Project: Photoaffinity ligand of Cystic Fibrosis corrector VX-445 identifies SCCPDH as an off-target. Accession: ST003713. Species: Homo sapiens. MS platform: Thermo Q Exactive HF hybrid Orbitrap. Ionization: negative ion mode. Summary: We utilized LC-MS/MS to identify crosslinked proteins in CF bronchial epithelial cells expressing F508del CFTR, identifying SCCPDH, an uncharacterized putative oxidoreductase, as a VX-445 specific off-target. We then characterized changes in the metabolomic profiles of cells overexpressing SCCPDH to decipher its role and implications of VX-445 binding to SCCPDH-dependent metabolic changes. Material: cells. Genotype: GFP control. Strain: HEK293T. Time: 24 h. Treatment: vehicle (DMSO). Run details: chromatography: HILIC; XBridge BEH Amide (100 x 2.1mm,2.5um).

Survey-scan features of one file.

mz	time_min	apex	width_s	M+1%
170.987	4.87	5.7e4	38	-
130.992	4.87	5.0e4	20	-
232.931	4.87	4.0e4	12	-
342.076	4.87	3.1e4	12	-
387.026	4.87	3.1e4	20	-
119.034	4.88	3.3e4	9	-
172.957	4.88	2.8e4	5	-
145.013	4.88	2.7e5	4	7
160.841	4.88	2.5e5	4	-
162.838	4.88	2.5e5	4	-
164.835	4.88	7.2e4	4	-
179.055	4.88	5.4e4	9	-
131.009	4.88	2.8e4	5	-
373.010	4.88	4.6e4	22	-
447.027	4.88	2.9e4	12	-
318.052	4.88	2.6e4	11	-
240.109	4.89	2.3e5	10	-
437.023	4.89	2.9e4	18	-
223.000	4.89	2.4e4	43	-
215.032	4.90	1.6e5	8	8
174.040	4.90	1.6e5	1	-
143.045	4.90	8.0e4	5	-
291.007	4.90	5.3e4	35	-
296.073	4.90	1.4e5	5	-
233.078	4.91	1.0e5	4	-
308.097	4.91	4.0e4	5	-
297.994	4.91	2.9e4	4	-
94.995	4.91	4.0e4	8	-
154.061	4.92	9.4e4	5	-
308.998	4.92	3.8e4	39	-
305.023	4.92	3.0e4	16	-
242.078	4.92	4.2e4	11	-
347.071	4.92	2.4e4	4	-
132.867	4.93	2.3e5	7	-
174.034	4.94	3.6e4	5	-
276.018	4.95	3.1e4	5	-
198.074	4.95	2.6e4	4	-
483.009	4.95	2.4e4	22	-
408.126	4.96	3.9e4	5	-
259.018	4.96	2.9e4	9	-
231.999	4.96	2.8e4	9	-
174.036	4.97	9.7e4	2	-
131.090	4.98	3.4e4	7	-
114.019	4.98	1.3e5	2	-
268.963	4.99	7.3e4	7	-
115.003	4.99	6.8e4	6	-
252.994	4.99	4.2e4	18	-
334.997	4.99	3.6e4	20	-
302.991	4.99	3.0e4	6	-
463.022	4.99	2.5e4	23	-
242.028	4.99	7.2e4	7	-
372.074	4.99	4.1e4	5	-
220.987	5.00	5.1e4	7	-
431.016	5.00	2.8e4	20	-
156.029	5.00	8.2e4	6	-
175.037	5.00	5.8e4	6	-
146.987	5.00	3.9e4	39	-
114.019	5.01	1.5e5	4	-
112.040	5.01	9.8e4	6	-
349.089	5.01	7.0e4	4	-
285.000	5.01	5.2e4	3	-
188.981	5.01	3.8e4	10	-
367.004	5.01	3.3e4	28	-
132.029	5.01	3.6e4	6	-
273.966	5.02	4.7e4	7	-
568.101	5.02	7.0e4	4	-
393.053	5.02	6.8e4	6	-
174.036	5.02	7.9e4	4	-
139.050	5.02	2.8e4	6	-
264.010	5.03	7.6e4	8	-
173.998	5.03	2.6e4	4	-
415.034	5.03	2.6e4	9	-
243.062	5.08	9.6e4	6	-
325.065	5.09	5.1e4	3	-
347.047	5.11	4.7e4	6	15
136.862	5.12	8.6e4	14	-
280.104	5.12	6.8e4	5	13
581.110	5.12	2.9e4	4	-
257.078	5.12	1.3e5	3	11
134.865	5.13	8.8e4	15	-
430.084	5.13	7.1e4	4	17
132.867	5.14	2.8e5	9	-
308.099	5.14	2.2e5	7	13
247.994	5.14	3.9e4	6	-
227.960	5.14	3.1e4	6	-
187.990	5.14	2.8e4	8	-
213.013	5.15	8.3e4	7	-
253.908	5.15	6.7e4	6	-
185.993	5.16	8.3e4	7	-
255.905	5.16	4.7e4	6	-
196.022	5.16	1.7e5	8	-
187.860	5.16	2.4e4	8	-
160.841	5.17	1.9e5	5	-
162.838	5.17	1.8e5	9	-
164.835	5.17	6.0e4	4	-
174.955	5.19	2.5e4	19	-
94.995	5.21	4.0e4	17	-
157.011	5.21	2.6e4	6	-
92.996	5.22	8.0e4	18	-
116.928	5.22	5.2e4	13	-
217.029	5.23	1.5e5	5	-
198.074	5.23	8.3e4	5	9
189.034	5.23	2.8e4	12	-
151.060	5.23	1.4e5	7	-
242.052	5.23	6.3e4	5	-
180.973	5.23	2.8e4	5	-
187.037	5.23	8.6e4	12	-
276.018	5.23	5.5e4	6	-
102.957	5.24	3.1e4	6	-
146.965	5.24	2.9e4	6	-
361.107	5.24	2.4e4	4	-
197.066	5.24	7.9e4	7	-
282.084	5.25	1.5e5	6	11
350.072	5.25	3.7e4	4	-
351.009	5.25	3.2e4	25	-
119.034	5.25	2.9e4	7	-
293.049	5.26	5.0e4	5	-
231.023	5.26	5.4e4	2	-
204.004	5.26	2.9e4	2	-
326.109	5.26	2.4e5	2	12
98.025	5.26	6.5e4	3	-
74.025	5.26	4.6e4	3	-
315.081	5.26	4.3e4	2	-
104.035	5.26	2.6e4	3	-
214.033	5.27	1.2e5	3	-
116.034	5.27	9.2e4	3	-
269.088	5.27	8.6e4	2	-
179.056	5.28	2.5e5	6	7
310.151	5.28	5.5e4	2	-
107.025	5.28	3.4e4	19	-
331.055	5.28	3.4e4	2	-
161.045	5.28	3.1e4	5	-
208.072	5.28	2.4e4	3	-
225.061	5.28	6.3e4	6	-
71.014	5.28	3.6e4	5	-
113.024	5.28	2.6e4	7	-
230.007	5.30	1.0e5	4	-
397.930	5.30	3.9e4	3	-
109.040	5.30	2.5e4	47	-
214.048	5.30	6.1e4	3	14
481.891	5.30	4.2e4	3	-
565.853	5.30	3.9e4	2	-
649.815	5.30	2.5e4	3	-
130.957	5.31	2.7e5	1	-
130.963	5.35	1.2e5	1	-
128.955	5.36	9.6e4	6	-
128.955	5.36	6.1e4	2	-
128.961	5.37	1.5e5	1	-
842.633	5.38	1.7e5	8	-
928.593	5.38	1.6e5	8	-
969.077	5.38	3.5e4	6	-
465.808	5.38	1.6e5	5	-
1011.555	5.38	1.4e5	7	-
636.724	5.38	1.2e5	5	-
674.709	5.38	5.6e4	5	-
928.095	5.38	5.6e4	8	-
635.730	5.38	4.9e4	5	-
719.191	5.38	3.2e4	4	-
70.305	5.38	2.7e4	4	-
1010.556	5.39	8.1e4	8	-
467.806	5.39	6.3e4	4	-
760.172	5.39	5.1e4	6	75
676.708	5.39	3.7e4	6	30
930.591	5.39	3.3e4	7	-
1011.057	5.39	2.9e4	6	-
972.074	5.39	2.5e4	6	-
758.671	5.39	1.9e5	8	-
803.651	5.39	1.1e5	6	-
845.133	5.39	6.6e4	3	-
118.930	5.39	2.9e4	5	-
888.113	5.39	2.9e4	4	-
890.608	5.39	2.4e4	3	-
926.595	5.40	1.4e5	7	-
300.878	5.40	6.7e4	5	-
885.613	5.40	2.6e5	7	-
968.575	5.40	2.4e5	7	85
843.632	5.40	2.3e5	8	76
927.594	5.40	2.0e5	7	-
552.762	5.40	1.2e5	6	13
384.840	5.40	1.1e5	6	-
468.801	5.40	1.0e5	6	14
970.076	5.40	6.3e4	7	-
929.095	5.40	4.9e4	7	-
759.173	5.40	4.6e4	6	-
885.116	5.40	4.5e4	4	-
759.670	5.41	2.1e5	7	64
804.649	5.41	1.2e5	6	-
720.687	5.41	1.1e5	6	18
844.134	5.41	7.4e4	8	-
1012.057	5.41	4.5e4	7	81
927.096	5.41	3.6e4	7	-
74.222	5.41	2.7e4	5	-
95.213	5.41	2.5e4	5	-
214.919	5.41	2.1e5	6	-
887.114	5.41	5.5e4	7	-
843.135	5.41	5.1e4	7	-
929.593	5.41	8.7e4	7	-
801.154	5.41	5.4e4	5	-
718.191	5.41	3.3e4	8	-
972.572	5.42	8.3e4	7	-
383.845	5.42	6.3e4	5	-
172.985	5.42	2.8e4	5	-
886.115	5.42	6.6e4	8	-
717.192	5.42	3.9e4	5	-
1012.555	5.43	1.0e5	8	56
802.153	5.43	6.7e4	7	-
971.075	5.43	4.4e4	8	-
930.094	5.43	2.4e4	6	48
675.709	5.44	5.0e4	6	-
878.627	5.44	2.6e4	1	-
846.133	5.44	2.9e4	6	117
148.043	5.45	1.1e5	1	-
835.646	5.48	3.1e4	3	-
232.005	5.48	1.3e5	6	-
399.928	5.49	3.0e4	6	-
784.678	5.50	2.5e4	4	-
567.851	5.50	2.5e4	4	-
651.813	5.50	2.4e4	4	-
532.793	5.51	4.8e4	5	-
700.717	5.51	3.0e4	4	-
616.755	5.51	3.8e4	4	-
483.889	5.51	3.0e4	5	-
333.092	5.51	7.3e4	4	17
371.047	5.51	2.5e4	5	26
448.831	5.52	5.0e4	5	-
289.102	5.53	1.7e5	4	17
364.870	5.53	6.7e4	6	-
152.986	5.53	4.5e4	4	-
328.107	5.53	4.6e4	6	16
280.908	5.55	5.4e4	6	-
216.031	5.55	3.5e4	5	-
196.946	5.55	2.5e4	6	-
348.896	5.57	2.7e4	3	-
264.934	5.57	2.6e4	3	-
167.020	5.58	1.5e5	4	-
208.072	5.59	2.8e4	9	-
269.088	5.59	1.8e5	2	-
299.121	5.60	2.4e4	5	-
469.283	5.61	2.8e4	3	29
187.072	5.61	1.6e5	2	-
128.034	5.61	6.2e4	7	-
105.019	5.61	5.6e4	4	-
187.108	5.61	5.0e4	4	-
217.083	5.62	2.8e5	4	10
555.484	5.62	6.8e4	3	20
147.029	5.62	3.3e4	5	-
382.100	5.62	2.5e4	4	-
175.035	5.62	2.1e5	4	7
203.067	5.62	6.7e4	4	-
132.029	5.63	1.9e5	3	7
216.163	5.63	1.8e5	4	11
235.003	5.63	2.4e4	4	-
206.103	5.63	1.3e5	4	9
385.322	5.63	6.7e4	4	18
173.056	5.63	5.6e4	4	-
146.081	5.63	4.4e4	4	-
275.089	5.63	4.1e4	4	-
88.040	5.63	2.9e4	4	-
220.987	5.63	2.5e4	3	-
285.073	5.64	1.4e5	4	16
473.245	5.64	5.0e4	4	27
202.997	5.64	3.7e4	3	-
440.132	5.64	3.5e4	5	23
173.008	5.64	3.5e4	3	-
138.970	5.64	2.9e4	3	-
243.062	5.64	2.9e4	4	-
101.024	5.64	4.8e4	11	-
283.147	5.64	2.8e4	6	-
128.959	5.65	1.3e5	9	-
197.149	5.65	2.8e4	4	-
378.098	5.65	2.6e4	4	-
302.099	5.65	7.7e4	3	13
266.088	5.65	2.7e4	7	-
106.040	5.66	7.5e4	1	-
82.954	5.66	5.9e4	3	-
325.065	5.66	3.2e4	4	-
84.951	5.67	2.5e4	3	-
391.001	5.67	2.5e4	33	-
96.969	5.67	5.7e4	20	-
119.034	5.67	3.5e4	25	-
373.010	5.67	3.3e4	31	-
100.933	5.67	3.2e4	4	-
291.007	5.68	3.9e4	26	-
269.088	5.68	1.8e5	12	10
134.864	5.69	5.2e4	18	-
134.865	5.71	3.2e4	21	-
136.862	5.71	2.7e4	13	-
132.867	5.72	9.4e4	22	-
71.014	5.72	6.1e4	20	-
248.960	5.72	3.7e4	12	-
102.957	5.73	3.7e4	13	-
190.928	5.74	6.3e4	12	-
293.049	5.75	5.8e4	17	-
180.059	5.76	2.6e4	19	-
225.061	5.76	1.3e5	20	8
289.102	5.76	9.5e4	6	17
263.097	5.77	3.2e4	8	-
333.092	5.77	4.0e4	7	20
146.938	5.79	3.4e4	17	-
174.955	5.81	4.5e4	14	-
242.052	5.87	4.6e4	15	-
405.017	5.87	2.4e4	31	-
216.036	5.88	2.4e4	15	-
152.996	5.89	2.7e4	25	-
94.995	5.89	4.1e4	25	-
217.029	5.90	1.1e5	15	-
170.987	5.90	3.7e4	25	-
136.862	5.90	2.5e4	3	-
332.016	5.90	2.5e4	6	-
231.931	5.90	6.8e4	7	-
226.995	5.90	3.2e4	25	-
146.987	5.90	2.6e4	23	-
264.028	5.91	4.9e4	5	18
357.089	5.91	3.1e4	6	-
146.965	5.91	3.1e4	8	-
273.017	5.91	2.9e4	25	-
399.096	5.91	7.8e4	3	20
259.001	5.91	3.7e4	26	-
355.020	5.91	2.9e4	28	-
84.009	5.91	2.6e4	21	-
144.991	5.92	3.9e4	24	-
308.998	5.92	3.1e4	29	-
130.992	5.92	2.9e4	21	-
92.996	5.92	7.3e4	23	-
116.928	5.92	5.2e4	19	-
265.044	5.92	4.9e4	3	-
323.013	5.92	3.5e4	27	-
241.010	5.92	3.4e4	24	-
176.997	5.92	3.0e4	23	-
209.004	5.92	2.8e4	24	-
368.999	5.92	2.7e4	26	-
319.002	5.92	2.5e4	26	-
360.130	5.93	1.2e5	4	19
238.025	5.93	4.3e4	4	-
586.179	5.93	3.7e4	3	35
405.104	5.94	4.0e4	4	19
341.004	5.94	3.3e4	29	-
351.009	5.94	2.7e4	28	-
146.081	5.94	2.4e4	3	-
451.110	5.94	5.3e4	3	24
316.041	5.94	1.7e5	3	11
519.097	5.94	4.2e4	3	22
129.975	5.94	3.6e4	3	-
270.036	5.94	2.9e4	3	-
384.029	5.95	1.3e5	3	15
161.045	5.95	4.9e4	20	-
157.011	5.95	4.6e4	3	-
587.086	5.95	3.6e4	2	-
655.074	5.95	3.3e4	2	-
143.034	5.95	3.2e4	19	-
338.024	5.95	2.5e4	2	-
296.135	5.95	2.9e4	2	-
304.185	5.95	2.8e4	2	-
452.017	5.96	1.1e5	3	21
406.011	5.96	2.7e4	2	34
116.071	5.97	2.1e5	8	7
520.004	5.97	7.9e4	3	23
587.992	5.97	6.7e4	3	18
320.034	5.97	2.6e4	6	-
655.980	5.97	5.6e4	3	22
723.968	5.97	5.3e4	3	30
532.047	5.97	2.7e4	7	-
600.035	5.97	2.7e4	5	-
659.972	5.97	2.9e4	4	-
591.985	5.97	2.6e4	4	-
859.942	5.97	2.4e4	3	-
523.996	5.97	2.4e4	5	33
113.988	5.98	1.2e5	1	-
184.058	5.98	1.1e5	6	-
668.023	5.98	3.7e4	4	-
791.956	5.98	3.3e4	3	-
803.998	5.98	2.4e4	3	-
192.109	5.98	1.1e5	7	-
760.410	5.98	3.2e4	4	-
736.011	5.98	2.9e4	4	-
124.121	5.99	2.2e5	8	6
794.404	5.99	3.7e4	3	-
900.411	6.00	4.2e4	4	-
866.418	6.00	4.1e4	5	-
798.430	6.00	4.0e4	3	25
726.417	6.00	3.5e4	3	-
968.399	6.00	3.3e4	4	-
832.424	6.00	3.6e4	4	-
730.442	6.00	3.5e4	4	-
862.391	6.01	3.2e4	3	-
964.370	6.01	3.4e4	12	-
764.436	6.01	3.4e4	3	-
896.385	6.01	3.1e4	6	-
396.071	6.01	3.0e4	6	-
464.059	6.01	3.0e4	6	-
930.379	6.01	2.8e4	4	-
388.022	6.01	2.7e4	6	-
328.084	6.01	2.5e4	6	-
114.989	6.01	1.7e5	2	-
696.448	6.01	3.2e4	3	-
828.398	6.01	3.2e4	4	54
934.405	6.02	2.8e4	4	-
260.097	6.02	2.5e4	6	-
895.345	6.04	9.6e4	11	-
691.882	6.04	4.7e4	11	-
